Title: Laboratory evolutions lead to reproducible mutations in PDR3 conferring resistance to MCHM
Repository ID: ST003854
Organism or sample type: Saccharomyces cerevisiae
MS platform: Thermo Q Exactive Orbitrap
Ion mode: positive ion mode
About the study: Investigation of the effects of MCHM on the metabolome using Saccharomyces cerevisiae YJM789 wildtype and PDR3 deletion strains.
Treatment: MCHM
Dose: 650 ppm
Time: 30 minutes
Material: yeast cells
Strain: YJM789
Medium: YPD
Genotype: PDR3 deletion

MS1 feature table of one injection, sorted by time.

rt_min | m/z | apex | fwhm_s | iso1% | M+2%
1.71 | 232.918 | 1.5e5 | 3 | - | -
1.71 | 210.051 | 1.3e5 | 3 | - | -
1.72 | 242.161 | 1.9e6 | 3 | - | -
1.72 | 255.158 | 1.9e6 | 4 | - | -
1.72 | 164.921 | 1.9e6 | 5 | - | -
1.72 | 365.180 | 1.9e6 | 3 | - | -
1.72 | 430.914 | 1.4e6 | 3 | - | -
1.72 | 276.171 | 1.3e6 | 3 | - | -
1.72 | 371.240 | 1.3e6 | 4 | - | -
1.72 | 341.267 | 1.0e6 | 10 | 19 | -
1.72 | 232.908 | 1.0e6 | 3 | - | -
1.72 | 387.162 | 9.8e5 | 3 | - | -
1.72 | 217.105 | 7.6e5 | 10 | - | -
1.72 | 195.113 | 7.2e5 | 4 | - | -
1.72 | 291.093 | 6.0e5 | 3 | - | -
1.72 | 65.014 | 5.9e5 | 7 | - | -
1.72 | 300.896 | 5.7e5 | 3 | - | -
1.72 | 358.096 | 4.3e5 | 3 | - | -
1.72 | 106.040 | 4.3e5 | 6 | - | -
1.72 | 385.293 | 4.1e5 | 9 | - | -
1.72 | 215.093 | 4.1e5 | 6 | - | -
1.72 | 216.923 | 4.0e5 | 3 | - | -
1.72 | 369.298 | 3.6e5 | 9 | - | -
1.72 | 378.901 | 3.1e5 | 3 | - | -
1.72 | 310.913 | 3.1e5 | 3 | - | -
1.72 | 80.949 | 2.4e5 | 3 | - | -
1.72 | 304.187 | 2.3e5 | 5 | - | -
1.72 | 243.942 | 2.1e5 | 3 | - | -
1.72 | 176.066 | 1.7e5 | 3 | - | -
1.72 | 183.975 | 1.4e5 | 4 | - | -
1.74 | 142.939 | 1.3e6 | 7 | - | -
1.74 | 340.148 | 8.3e5 | 4 | - | -
1.74 | 247.141 | 5.3e5 | 3 | - | -
1.74 | 261.131 | 4.5e5 | 10 | - | -
1.74 | 142.948 | 4.3e5 | 6 | - | -
1.74 | 164.930 | 4.0e5 | 4 | - | -
1.74 | 338.135 | 4.0e5 | 5 | - | -
1.74 | 173.079 | 3.3e5 | 6 | - | -
1.74 | 273.167 | 3.2e5 | 10 | - | -
1.74 | 215.126 | 2.3e5 | 5 | - | -
1.74 | 413.324 | 2.0e5 | 5 | - | -
1.74 | 355.246 | 1.6e5 | 5 | - | -
1.74 | 83.022 | 1.1e5 | 3 | - | -
1.75 | 290.171 | 1.5e6 | 4 | - | -
1.75 | 144.066 | 1.4e6 | 4 | - | -
1.75 | 294.155 | 1.1e6 | 4 | - | -
1.75 | 283.129 | 1.1e6 | 2 | - | -
1.75 | 339.164 | 1.1e6 | 3 | - | -
1.75 | 331.111 | 9.0e5 | 2 | - | -
1.75 | 341.182 | 7.7e5 | 2 | - | -
1.75 | 249.083 | 4.3e5 | 5 | - | -
1.75 | 387.224 | 4.2e5 | 3 | - | -
1.75 | 313.052 | 3.1e5 | 4 | - | -
1.75 | 312.153 | 3.1e5 | 4 | - | -
1.75 | 64.024 | 2.5e5 | 6 | - | -
1.75 | 314.171 | 2.5e5 | 3 | - | -
1.75 | 289.154 | 2.4e5 | 6 | - | -
1.75 | 83.064 | 2.3e5 | 5 | - | -
1.75 | 281.136 | 2.1e5 | 5 | - | -
1.75 | 167.013 | 1.7e5 | 8 | - | -
1.76 | 260.161 | 2.3e6 | 3 | - | -
1.76 | 217.119 | 1.8e6 | 4 | - | -
1.76 | 203.114 | 9.7e5 | 3 | - | -
1.76 | 254.111 | 9.2e5 | 3 | - | -
1.76 | 329.182 | 8.3e5 | 6 | - | -
1.76 | 217.056 | 7.8e5 | 2 | - | -
1.76 | 302.171 | 2.8e5 | 6 | - | -
1.76 | 329.157 | 1.4e5 | 5 | - | -
1.78 | 259.129 | 1.9e6 | 5 | - | -
1.78 | 233.104 | 1.9e6 | 3 | - | -
1.78 | 422.201 | 1.6e6 | 4 | - | -
1.78 | 198.088 | 1.5e6 | 5 | - | -
1.78 | 245.114 | 1.5e6 | 3 | - | -
1.78 | 266.112 | 9.5e5 | 3 | - | -
1.78 | 143.082 | 9.3e5 | 4 | - | -
1.78 | 227.103 | 8.1e5 | 3 | - | -
1.78 | 77.037 | 5.4e5 | 3 | - | -
1.78 | 281.111 | 5.4e5 | 6 | - | -
1.78 | 97.077 | 5.1e5 | 4 | - | -
1.78 | 126.092 | 2.3e5 | 3 | - | -
1.78 | 98.061 | 1.3e5 | 6 | - | -
1.79 | 400.219 | 2.1e6 | 6 | 17 | -
1.79 | 472.277 | 1.4e6 | 3 | - | -
1.79 | 134.082 | 1.4e6 | 4 | - | -
1.79 | 436.217 | 1.3e6 | 4 | 23 | -
1.79 | 604.307 | 1.1e6 | 3 | - | -
1.79 | 298.138 | 9.7e5 | 5 | - | -
1.79 | 170.043 | 9.2e5 | 4 | - | -
1.79 | 125.071 | 8.2e5 | 4 | - | -
1.79 | 349.033 | 6.5e5 | 3 | - | -
1.79 | 57.058 | 3.5e5 | 4 | - | -
1.80 | 414.235 | 1.4e6 | 5 | - | -
1.80 | 191.041 | 1.2e6 | 4 | - | -
1.80 | 243.134 | 1.0e6 | 6 | - | -
1.80 | 188.103 | 9.4e5 | 2 | - | -
1.80 | 258.109 | 7.7e5 | 2 | - | -
1.80 | 172.061 | 7.7e5 | 5 | - | -
1.80 | 582.326 | 7.4e5 | 3 | - | -
1.80 | 89.072 | 6.4e5 | 3 | - | -
1.80 | 75.032 | 5.6e5 | 4 | - | -
